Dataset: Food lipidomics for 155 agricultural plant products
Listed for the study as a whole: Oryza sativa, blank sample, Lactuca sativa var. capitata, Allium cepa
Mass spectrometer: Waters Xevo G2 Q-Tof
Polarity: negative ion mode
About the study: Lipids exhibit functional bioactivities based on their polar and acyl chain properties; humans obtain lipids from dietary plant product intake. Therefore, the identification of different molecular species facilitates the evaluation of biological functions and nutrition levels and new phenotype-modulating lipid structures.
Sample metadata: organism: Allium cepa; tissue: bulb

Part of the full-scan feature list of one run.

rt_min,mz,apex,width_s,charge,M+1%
12.09,673.4684,2.2e2,2,-,-
12.09,791.4119,4.3e2,2,-,-
12.09,144.8806,4.0e2,3,-,-
12.09,697.4805,2.7e2,3,-,-
12.09,169.8751,1.9e2,2,-,-
12.10,187.9439,4.7e2,3,-,-
12.10,695.4511,4.7e2,2,-,-
12.11,695.4616,5.0e2,5,-,-
12.11,255.8252,2.3e2,2,-,-
12.11,789.4009,1.8e2,2,-,-
12.12,691.4303,6.8e2,3,-,-
12.12,130.0433,3.5e2,3,-,-
12.12,318.7173,2.8e2,2,-,-
12.13,139.0068,3.1e2,2,-,-
12.13,142.8832,3.7e2,2,-,-
12.13,219.8453,2.6e2,1,-,-
12.13,144.8827,3.1e2,1,-,-
12.14,123.0558,3.5e2,1,-,-
12.14,157.9305,2.8e2,2,-,-
12.14,697.4743,2.7e2,2,-,-
12.15,672.4706,4.9e2,2,-,-
12.15,320.7154,3.5e2,4,-,-
12.15,197.8059,3.0e2,1,-,-
12.16,201.9477,1.9e2,2,-,-
12.16,110.0367,2.5e2,3,-,-
12.17,673.4839,2.6e2,2,-,-
12.17,187.9403,2.7e2,2,-,-
12.18,158.8898,2.2e2,1,-,-
12.18,137.0272,2.2e2,1,-,-
12.18,106.0412,4.0e2,3,-,-
12.18,694.4525,3.5e2,2,-,-
12.18,692.4332,6.2e2,2,-,-
12.18,219.8468,4.4e2,3,-,-
12.18,197.8115,4.0e2,1,-,-
12.18,148.0493,2.4e2,3,-,-
12.19,101.9334,2.5e2,2,-,-
12.20,693.4450,5.4e2,5,-,-
12.20,324.7156,4.6e2,2,-,-
12.21,136.0503,2.6e2,3,-,-
12.21,197.8073,4.3e2,3,-,-
12.21,697.4811,3.1e2,4,-,-
12.22,123.0574,3.5e2,2,-,-
12.23,670.4493,6.4e2,3,-,-
12.23,732.4452,2.6e2,6,-,-
12.23,231.9270,2.5e2,3,-,-
12.24,695.4607,5.0e2,3,-,-
12.24,107.0262,3.1e2,1,-,-
12.25,148.0482,4.0e2,1,-,-
12.25,672.4612,3.9e2,2,-,-
12.25,195.8128,3.4e2,6,-,-
12.25,759.4097,3.1e2,2,-,-
12.25,127.0490,2.1e2,3,-,-
12.26,134.0358,5.6e2,1,-,-
12.26,485.2835,2.3e2,2,-,-
12.27,221.8418,3.2e2,2,-,-
12.27,138.0197,3.1e2,1,-,-
12.27,757.4401,2.5e2,1,-,-
12.27,324.7063,1.9e2,3,-,-
12.27,696.4730,2.5e2,2,-,-
12.27,698.4730,1.8e2,2,-,-
12.27,106.0390,2.6e2,2,-,-
12.27,754.4268,2.2e2,1,1,65
12.29,692.4237,3.2e2,2,-,-
12.29,672.4709,3.0e2,2,-,-
12.29,144.8849,2.9e2,2,-,-
12.29,146.9655,2.3e2,3,-,-
12.29,318.7177,2.9e2,5,-,-
12.29,216.9126,2.3e2,2,-,-
12.30,320.7135,6.7e2,2,-,-
12.31,199.8071,2.2e2,2,-,-
12.31,112.9988,1.9e2,2,-,-
12.31,694.4453,1.9e2,1,-,-
12.32,219.8491,3.9e2,2,-,-
12.32,692.4384,3.1e2,2,-,-
12.32,148.0501,2.0e2,4,-,-
12.33,697.4820,3.6e2,4,-,-
12.33,157.9342,2.5e2,3,-,-
12.33,791.4020,2.4e2,3,-,-
12.34,110.0406,4.3e2,3,-,-
12.34,754.4323,3.7e2,1,-,-
12.34,430.6259,2.3e2,2,-,-
12.34,324.7142,4.5e2,4,-,-
12.34,187.9417,2.5e2,4,-,-
12.34,106.0408,6.5e2,1,-,-
12.34,182.8424,2.7e2,2,-,-
12.35,732.4504,2.4e2,2,-,-
12.35,136.0517,2.2e2,3,-,-
12.36,144.8796,6.3e2,2,-,-
12.37,109.0420,6.4e2,2,-,-
12.37,204.9330,3.3e2,2,-,-
12.37,148.0536,3.1e2,5,-,-
12.37,219.8439,2.8e2,4,-,-
12.37,142.8819,6.8e2,1,-,-
12.37,139.0047,2.3e2,3,-,-
12.38,322.7145,5.6e2,2,-,-
12.38,789.4009,3.7e2,2,-,-
12.38,672.4778,2.2e2,2,-,-
12.38,182.8611,1.9e2,2,-,-
12.39,127.0517,2.5e2,2,-,-
12.39,673.4849,3.5e2,2,-,-
12.39,756.4261,1.8e2,2,-,-
12.40,320.7182,5.4e2,9,-,-
12.41,142.8796,4.1e2,2,-,-
12.41,127.0550,2.0e2,3,-,-
12.42,789.4037,3.2e2,4,-,-
12.42,197.8066,3.8e2,1,-,-
12.42,112.9989,3.8e2,2,-,-
12.43,159.9789,3.3e2,2,-,-
12.43,139.0089,1.9e2,4,-,-
12.44,137.0100,2.5e2,1,-,-
12.44,124.0545,2.5e2,6,-,-
12.44,123.0564,2.1e2,2,-,-
12.45,197.8127,3.9e2,1,-,-
12.45,729.4048,2.0e2,5,-,-
12.45,134.0348,2.4e2,4,-,-
12.45,106.0412,1.9e2,1,-,-
12.47,146.9644,3.1e2,2,-,-
12.48,670.4483,6.8e2,3,-,-
12.48,221.8430,5.8e2,1,-,-
12.48,197.8086,5.0e2,1,-,-
12.48,485.2748,2.6e2,3,-,-
12.48,322.7153,3.5e2,2,-,-
12.48,162.8902,1.9e2,2,-,-
12.49,142.8786,4.0e2,2,-,-
12.49,157.9311,3.0e2,2,-,-
12.49,695.4596,5.7e2,4,-,-
12.49,692.4363,4.1e2,1,-,-
12.50,324.7177,2.1e2,2,-,-
12.51,754.4191,2.4e2,2,-,-
12.52,195.8091,3.3e2,3,-,-
12.52,112.9998,2.3e2,5,-,-
12.53,144.8823,6.1e2,5,-,-
12.53,697.4808,3.0e2,6,-,-
12.53,938.5353,2.0e2,2,-,-
12.53,322.7177,4.8e2,3,-,-
12.53,146.8774,2.1e2,1,-,-
12.54,124.0505,2.4e2,3,-,-
12.54,219.8414,3.0e2,3,-,-
12.55,124.0480,2.2e2,4,-,-
12.56,142.8833,3.8e2,6,-,-
12.56,221.8430,3.2e2,3,-,-
12.56,767.4048,2.6e2,2,-,-
12.56,693.4552,5.6e2,2,-,-
12.57,100.9326,5.6e2,2,-,-
12.57,169.8746,2.1e2,2,-,-
12.57,245.9478,2.6e2,2,-,-
12.57,197.8080,3.8e2,2,-,-
12.59,697.4694,4.2e2,4,-,-
12.59,182.8362,3.5e2,3,-,-
12.61,136.0490,1.9e2,2,-,-
12.61,106.0410,1.8e2,7,-,-
12.61,754.4217,4.6e2,2,-,-
12.61,789.4019,3.1e2,2,-,-
12.61,673.4627,2.8e2,2,-,-
12.61,320.7117,2.7e2,2,-,-
12.62,318.7150,2.5e2,2,-,-
12.63,377.2705,1.8e2,2,-,-
12.63,696.4797,3.6e2,2,-,-
12.63,698.4898,2.3e2,1,-,-
12.63,146.9659,3.5e2,5,-,-
12.63,182.8404,1.9e2,3,-,-
12.64,123.0568,2.6e2,5,-,-
12.64,672.4738,4.7e2,3,1,51
12.65,159.9765,3.8e2,1,-,-
12.65,324.7124,2.2e2,2,-,-
12.65,124.0503,1.9e2,2,-,-
12.66,134.0365,1.8e2,2,-,-
12.66,320.7120,4.6e2,2,-,-
12.66,694.4550,3.9e2,4,-,-
12.66,106.0424,3.1e2,3,-,-
12.66,767.4333,1.8e2,3,-,-
12.66,698.4808,2.4e2,2,-,-
12.66,107.0263,2.0e2,3,-,-
12.67,322.7161,4.6e2,10,-,-
12.67,692.4388,4.6e2,7,-,-
12.68,737.4454,2.0e2,1,-,-
12.68,234.8637,3.8e2,2,-,-
12.68,102.9352,2.8e2,2,-,-
12.68,768.4206,1.9e2,2,-,-
12.68,187.9425,2.3e2,3,-,-
12.68,136.0543,2.2e2,2,-,-
12.68,195.8167,2.1e2,2,-,-
12.68,148.0480,2.1e2,2,-,-
12.69,695.4614,6.3e2,4,-,-
12.70,324.7123,2.6e2,1,-,-
12.70,197.8089,2.1e2,2,-,-
12.71,106.0393,3.2e2,6,-,-
12.71,754.4340,1.9e2,2,-,-
12.71,789.3819,5.8e2,3,-,-
12.71,672.4687,3.8e2,3,-,-
12.72,219.8414,5.4e2,3,-,-
12.72,174.9519,2.1e2,2,-,-
12.72,137.0098,1.9e2,3,-,-
12.73,124.0478,3.9e2,1,-,-
12.73,697.4755,4.9e2,3,-,-
12.73,144.8816,4.8e2,5,-,-
12.73,768.4259,2.0e2,2,-,-
12.73,791.4204,3.1e2,5,-,-
12.75,257.8224,3.1e2,1,-,-
12.75,789.4001,4.5e2,3,-,-
12.75,221.8398,2.1e2,3,-,-
12.76,324.7177,2.2e2,4,-,-
12.76,197.8071,4.4e2,1,-,-
12.76,162.8380,2.2e2,2,-,-
12.76,216.9115,2.0e2,2,-,-
12.77,219.8480,6.0e2,4,-,-
12.78,261.8946,2.3e2,5,-,-
12.78,219.8436,4.3e2,2,-,-
12.78,148.0519,2.6e2,3,-,-
12.79,158.9779,5.1e2,4,-,-
12.79,142.8800,4.4e2,2,-,-
12.79,124.0516,2.0e2,4,-,-
12.79,162.8436,3.1e2,1,-,-
12.79,769.4361,1.8e2,1,-,-
12.79,146.8797,3.6e2,2,-,-
12.80,697.4865,3.4e2,2,-,-
12.80,789.4150,2.6e2,3,-,-
12.81,696.4712,6.6e2,3,-,-
12.81,320.7179,4.8e2,2,-,-
12.81,146.9396,6.9e2,1,-,-
12.81,187.9444,2.5e2,3,-,-
12.82,695.4603,6.7e2,5,-,-
12.82,322.7132,5.8e2,2,-,-
12.82,221.8439,3.0e2,2,-,-
12.82,231.9349,3.0e2,3,-,-
12.83,160.8444,3.2e2,3,-,-
12.84,146.9699,3.0e2,2,-,-
12.84,695.4674,5.0e2,1,-,-
12.84,144.8793,3.9e2,5,-,-
12.84,160.8403,2.6e2,3,-,-
12.84,767.4079,1.9e2,2,-,-
12.85,158.9758,2.9e2,2,-,-
12.86,320.7165,3.1e2,1,-,-
12.86,100.9346,3.0e2,3,-,-
12.87,697.4759,4.8e2,4,-,-
12.87,692.4368,4.6e2,9,-,-
12.88,261.8939,2.7e2,2,-,-
12.88,322.7132,4.9e2,4,-,-
12.88,130.9672,4.7e2,3,-,-
12.89,697.4861,3.6e2,4,-,-
12.89,137.0119,2.2e2,1,-,-
12.89,130.0417,1.9e2,1,-,-
12.89,226.8958,1.8e2,3,-,-
12.89,187.8631,2.2e2,3,-,-
12.89,221.8438,4.1e2,2,-,-
12.89,672.4595,2.8e2,3,-,-
12.90,695.4595,5.8e2,5,-,-
12.90,142.8810,2.6e2,7,-,-
12.90,322.7182,5.5e2,5,-,-
12.90,694.4463,3.4e2,4,-,-
12.91,162.8384,3.8e2,2,-,-
12.91,137.0362,1.8e2,3,-,-
12.91,107.0248,2.3e2,2,-,-
12.92,304.9149,3.2e2,3,-,-
12.92,137.0075,3.2e2,2,-,-
12.92,127.0473,1.8e2,3,-,-
12.93,146.9645,3.9e2,4,-,-
12.93,696.4752,2.0e2,2,-,-
12.93,697.4728,2.5e2,3,-,-
12.93,318.9224,1.9e2,4,-,-
12.94,162.8416,4.6e2,5,-,-
12.94,219.8500,3.7e2,2,-,-
12.95,106.0422,3.2e2,3,-,-
12.95,121.0405,1.8e2,2,-,-
12.96,126.8815,3.0e2,2,-,-
12.96,261.8972,2.9e2,2,-,-
12.96,137.0126,2.1e2,2,-,-
12.96,160.8425,5.2e2,2,-,-
12.96,146.9424,2.5e2,2,-,-
12.96,123.0549,2.4e2,2,-,-
12.97,261.8929,3.7e2,1,-,-
12.98,219.8454,3.7e2,4,-,-
12.98,318.9315,2.6e2,2,-,-
12.98,696.4555,2.2e2,2,-,-
12.98,182.8381,3.0e2,2,-,-
12.98,263.8877,1.9e2,2,-,-
12.99,182.9235,4.4e2,3,-,-
12.99,130.9649,3.4e2,7,-,-
12.99,324.7157,2.8e2,3,-,-
12.99,142.8851,2.6e2,1,-,-
12.99,144.8812,2.6e2,7,-,-
12.99,210.9550,1.9e2,3,-,-
13.00,322.7130,4.5e2,3,-,-
13.01,187.8601,2.8e2,2,-,-
13.01,137.0072,1.9e2,2,-,-
13.01,130.9685,4.2e2,3,-,-
13.01,146.9617,2.9e2,2,-,-
13.01,318.9295,2.2e2,3,-,-
13.01,318.7177,2.1e2,3,-,-
13.02,320.7167,6.0e2,4,-,-
13.02,123.0592,3.1e2,2,-,-
13.02,188.9718,3.0e2,2,-,-
13.02,182.9249,2.8e2,2,-,-
13.03,221.8438,2.2e2,2,-,-
13.03,170.8736,1.8e2,3,-,-
13.04,182.8365,2.1e2,2,-,-
13.04,180.8969,4.8e2,3,-,-
13.04,162.8389,3.7e2,4,-,-
13.04,134.8698,2.7e2,4,-,-
13.04,672.4748,1.9e2,2,-,-
13.05,671.4566,4.4e2,3,-,-
13.05,670.4548,5.8e2,2,-,-
13.05,691.4227,5.7e2,3,-,-
13.05,322.7170,3.6e2,2,-,-
13.05,123.0613,2.4e2,1,-,-
13.05,106.0390,2.2e2,2,-,-
13.05,694.4570,2.2e2,2,-,-
13.06,695.4553,5.0e2,3,1,42
13.07,671.4716,4.3e2,2,-,-
13.07,180.9235,4.5e2,1,-,-
13.07,695.4649,4.2e2,2,1,50
13.07,670.4477,4.2e2,2,-,-
13.07,322.7139,3.9e2,4,-,-
13.08,304.9182,4.3e2,2,-,-
13.09,162.8409,3.5e2,4,-,-
13.09,136.8636,2.8e2,1,-,-
13.09,210.8957,1.8e2,2,-,-
13.09,219.8462,4.2e2,2,-,-
13.09,137.0343,3.4e2,1,-,-
13.10,324.7136,2.6e2,2,-,-
13.10,124.0522,1.8e2,2,-,-
13.11,691.4341,6.3e2,5,-,-
13.11,189.8587,2.8e2,2,-,-
13.11,221.8397,1.8e2,1,-,-
13.11,671.4590,5.0e2,1,-,-
13.11,134.8667,3.8e2,6,-,-
13.11,130.9663,3.3e2,1,-,-
13.12,160.8418,3.9e2,7,-,-
13.12,130.9699,3.5e2,1,-,-
13.13,144.8832,2.5e2,5,-,-
13.13,106.0435,6.7e2,2,-,-
13.13,188.9725,1.9e2,3,-,-
13.14,134.8635,4.7e2,1,-,-
13.14,134.0357,2.1e2,3,-,-
13.14,182.9532,1.8e2,3,-,-
13.14,187.8622,3.2e2,2,-,-
13.14,142.8858,2.9e2,2,-,-
13.15,182.8382,3.1e2,1,-,-
13.15,166.9056,1.9e2,2,-,-
13.16,130.9656,3.8e2,1,-,-
13.16,184.9192,2.2e2,2,-,-
13.16,672.4707,2.2e2,2,-,-
13.17,322.7167,2.6e2,1,-,-
13.17,252.9921,2.0e2,2,-,-
13.17,221.8446,1.8e2,2,-,-
13.17,160.8401,3.7e2,1,-,-
13.17,691.4318,4.7e2,2,-,-
13.18,693.4480,3.4e2,5,-,-
13.18,182.8339,2.4e2,2,-,-
13.19,187.8591,2.6e2,2,-,-
13.19,670.4510,2.6e2,3,-,-
13.19,671.4559,2.2e2,3,-,-
13.19,123.0543,1.9e2,2,-,-
13.19,134.8655,6.2e2,3,-,-
13.19,276.7378,3.1e2,2,-,-
13.19,178.9799,2.0e2,1,-,-
13.20,164.8365,2.0e2,3,-,-
13.20,142.8833,4.3e2,3,-,-
13.21,144.8826,3.1e2,2,-,-
13.21,160.8413,3.7e2,2,-,-
13.21,210.9466,2.0e2,2,-,-
13.21,304.9123,2.0e2,2,-,-
13.22,137.0114,2.6e2,3,-,-
13.22,166.9058,2.6e2,2,-,-
13.22,695.4558,1.9e2,3,-,-
13.22,671.4762,2.1e2,2,-,-
13.23,320.7186,3.5e2,2,-,-
13.23,212.8993,2.3e2,2,-,-
13.24,178.9750,3.2e2,2,-,-
13.24,123.0556,2.7e2,2,-,-
13.24,144.8786,1.8e2,2,-,-
13.25,219.8453,3.5e2,2,-,-
13.25,144.8819,2.5e2,2,-,-
13.26,206.9737,1.9e2,5,-,-
13.27,189.8603,2.3e2,3,-,-
13.27,210.9510,5.1e2,3,-,-
13.28,669.4438,5.3e2,3,-,-
13.28,137.0083,2.6e2,3,-,-
13.28,695.4582,2.2e2,4,-,-
13.29,166.9082,2.6e2,2,-,-
13.29,671.4811,1.9e2,1,-,-
13.29,136.8662,3.3e2,4,-,-
13.30,168.9080,2.3e2,2,-,-
13.31,187.8581,1.8e2,2,-,-
13.31,320.7177,5.4e2,4,-,-
13.31,257.8215,2.0e2,2,-,-
13.32,166.9118,2.7e2,1,-,-
13.32,670.4383,1.8e2,1,-,-
13.32,206.9774,2.0e2,1,-,-
13.33,150.0677,1.9e2,2,-,-
13.33,691.4291,3.6e2,1,-,-
13.34,160.8426,3.6e2,2,-,-
13.34,212.8966,2.0e2,2,-,-
13.34,184.9193,2.3e2,4,-,-
13.34,106.0456,2.3e2,2,-,-
13.35,143.8676,1.9e2,2,-,-
13.35,276.7362,5.2e2,4,-,-
13.35,274.7384,2.8e2,1,-,-
13.36,276.7427,4.2e2,4,-,-
13.36,212.9009,4.1e2,2,-,-
